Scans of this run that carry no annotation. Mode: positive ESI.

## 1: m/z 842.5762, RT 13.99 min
m/z (Th)	intensity
184.0320	108
315.1717	114
359.8519	183
522.2782	108
653.5875	100
698.2822	179
707.9412	161
757.4957	999
784.0557	475
824.5065	180

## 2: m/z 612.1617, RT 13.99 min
m/z (Th)	intensity
147.0654	205
149.0446	353
207.0319	130
223.0633	693
225.0426	157
281.0506	871
299.0608	390
355.0691	999
400.9836	157
553.3629	194

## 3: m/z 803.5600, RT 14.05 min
m/z (Th)	intensity
203.0443	65
204.0301	52
219.0789	999
220.0717	797
221.0842	161
729.2203	33
730.3051	83
784.5204	43
785.6934	132
786.3848	249

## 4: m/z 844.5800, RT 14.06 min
m/z (Th)	intensity
184.1455	195
264.3125	219
582.1086	197
626.4207	183
644.3278	175
759.5114	176
784.3102	532
785.5352	999
786.5212	507
844.5823	884

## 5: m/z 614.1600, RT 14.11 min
m/z (Th)	intensity
223.0631	702
224.0654	246
225.0591	417
281.0508	680
283.0480	484
299.0594	209
301.0598	201
355.0691	840
356.0686	401
357.0664	999

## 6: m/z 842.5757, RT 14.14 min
m/z (Th)	intensity
219.0379	347
648.6243	373
724.9797	999
726.2109	810
757.6371	753
784.4190	406
789.6050	422
796.7424	669
804.5391	572
825.3352	376

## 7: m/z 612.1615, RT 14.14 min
m/z (Th)	intensity
207.0316	135
223.0634	711
225.0427	173
266.9974	77
281.0506	869
285.0090	77
297.0818	55
299.0608	359
355.0691	999
553.3601	112

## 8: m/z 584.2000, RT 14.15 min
m/z (Th)	intensity
163.0595	15
237.0790	999
238.0794	302
239.0754	539
311.0972	50
312.1000	16
313.0952	63

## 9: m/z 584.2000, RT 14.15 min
m/z (Th)	intensity
237.0737	209
238.0669	100
239.1134	136
311.1485	19
313.2045	28
371.1046	17
373.1393	42
387.2001	16
533.3312	22
535.0732	999

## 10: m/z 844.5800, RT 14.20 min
m/z (Th)	intensity
264.2708	243
502.5369	578
504.3072	360
520.5153	285
532.8995	288
724.4423	999
785.4899	617
786.4324	544
807.9531	238
826.4516	791

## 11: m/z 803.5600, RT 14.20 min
m/z (Th)	intensity
184.0728	321
185.0760	55
208.9835	32
219.1739	999
220.1772	921
221.1811	165
274.0020	36
353.2802	30
662.4385	44
747.0153	41

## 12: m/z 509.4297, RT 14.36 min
m/z (Th)	intensity
123.0218	18
154.1158	249
155.0623	16
356.2905	999
357.3925	57
449.2144	30
453.0969	32
478.3588	276
479.3404	14
491.5624	46

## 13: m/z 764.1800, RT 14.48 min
m/z (Th)	intensity
149.0447	254
184.0730	999
189.9377	175
462.9494	192
535.9673	243
536.9672	511
580.4714	320
639.4941	185
641.4049	236
670.7789	170

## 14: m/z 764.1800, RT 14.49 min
m/z (Th)	intensity
624.9959	47
655.8477	25
656.9431	205
698.9527	23
704.3665	49
713.1652	45
728.9726	215
745.4400	25
746.8880	999
747.6956	44

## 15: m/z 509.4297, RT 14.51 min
m/z (Th)	intensity
123.0562	53
154.0596	287
155.0995	16
356.2280	999
357.3115	29
450.5031	17
453.1898	14
478.3186	253
479.3020	43
491.4643	38

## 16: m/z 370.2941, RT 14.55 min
m/z (Th)	intensity
98.0385	86
122.9871	999
134.9843	83
147.0510	53
154.0295	346
199.0653	326
217.0920	148
243.2996	52
311.3496	86
352.4026	67

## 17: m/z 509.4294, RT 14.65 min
m/z (Th)	intensity
123.0874	37
154.0727	288
155.1131	29
356.2845	999
357.3629	49
453.1950	24
478.3825	226
479.5112	31
491.4495	21
492.3978	17

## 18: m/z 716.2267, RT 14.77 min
m/z (Th)	intensity
223.0634	140
237.0791	617
266.9987	160
281.0507	279
285.0093	188
299.0610	136
341.0172	526
355.0692	999
359.0278	229
429.0880	162

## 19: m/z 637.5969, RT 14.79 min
m/z (Th)	intensity
184.0730	30
200.1639	88
210.1851	999
227.2114	675
353.9622	24
530.4910	150
540.7587	24
543.4473	24
547.5168	163
581.2358	26

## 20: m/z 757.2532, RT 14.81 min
m/z (Th)	intensity
184.1354	123
419.4238	138
573.4430	238
574.4858	101
641.6113	85
697.3822	750
698.4105	999
699.5848	164
700.6016	157
739.0229	121

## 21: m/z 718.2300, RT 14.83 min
m/z (Th)	intensity
237.0790	923
238.0798	248
239.0753	256
281.0507	251
341.0168	476
342.0171	247
343.0153	513
355.0690	863
356.0701	474
357.0674	999

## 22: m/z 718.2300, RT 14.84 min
m/z (Th)	intensity
357.0697	144
373.1488	155
429.0697	367
430.0366	252
431.0521	804
445.1049	139
446.1229	139
447.0781	319
668.9672	999
683.1663	505

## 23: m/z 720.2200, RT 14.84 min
m/z (Th)	intensity
184.0731	999
237.0788	774
239.0758	509
283.0480	317
343.0148	668
355.0686	429
356.0695	349
357.0667	941
358.0673	481
359.0645	553

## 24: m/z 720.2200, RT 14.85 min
m/z (Th)	intensity
373.0755	171
430.1406	177
431.0389	521
432.0154	353
433.0120	520
447.0967	298
449.0977	241
466.2944	159
670.9974	999
685.1238	628

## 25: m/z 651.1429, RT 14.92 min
m/z (Th)	intensity
147.0654	431
149.0445	657
221.0839	999
225.0422	197
239.0948	233
341.0170	341
355.0690	320
400.9838	647
475.0025	363
526.4578	299

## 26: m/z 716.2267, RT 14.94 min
m/z (Th)	intensity
223.0630	129
237.0791	619
266.9991	176
281.0508	278
285.0097	157
299.0612	107
341.0172	477
355.0691	999
359.0277	236
429.0886	139

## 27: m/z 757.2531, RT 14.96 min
m/z (Th)	intensity
320.3963	261
547.3983	212
573.4355	217
605.3705	265
615.5691	235
697.3734	999
698.5602	707
722.2269	291
738.3925	309
739.5134	302

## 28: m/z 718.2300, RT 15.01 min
m/z (Th)	intensity
357.0788	250
371.0654	169
373.0815	230
429.0549	406
430.0394	325
431.0197	976
445.0061	178
447.0481	372
668.9925	999
683.0227	556

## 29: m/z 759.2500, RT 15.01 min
m/z (Th)	intensity
184.0566	226
455.0060	143
503.0889	144
504.0903	127
520.3423	78
674.2474	145
699.2781	247
700.4019	999
701.4775	267
741.1380	235

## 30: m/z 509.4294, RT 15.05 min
m/z (Th)	intensity
123.1317	48
154.0548	301
356.1974	999
357.1781	55
453.2404	13
478.3884	207
479.3156	28
490.2560	20
491.3757	40
492.2171	21

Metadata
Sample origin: Homo sapiens
MS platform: LTQ Velos ETD
This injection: clinical group: undiagnosed disease network participant (proband or relative); material: blood plasma; method: LC-MS/MS lipidomics, positive mode
Data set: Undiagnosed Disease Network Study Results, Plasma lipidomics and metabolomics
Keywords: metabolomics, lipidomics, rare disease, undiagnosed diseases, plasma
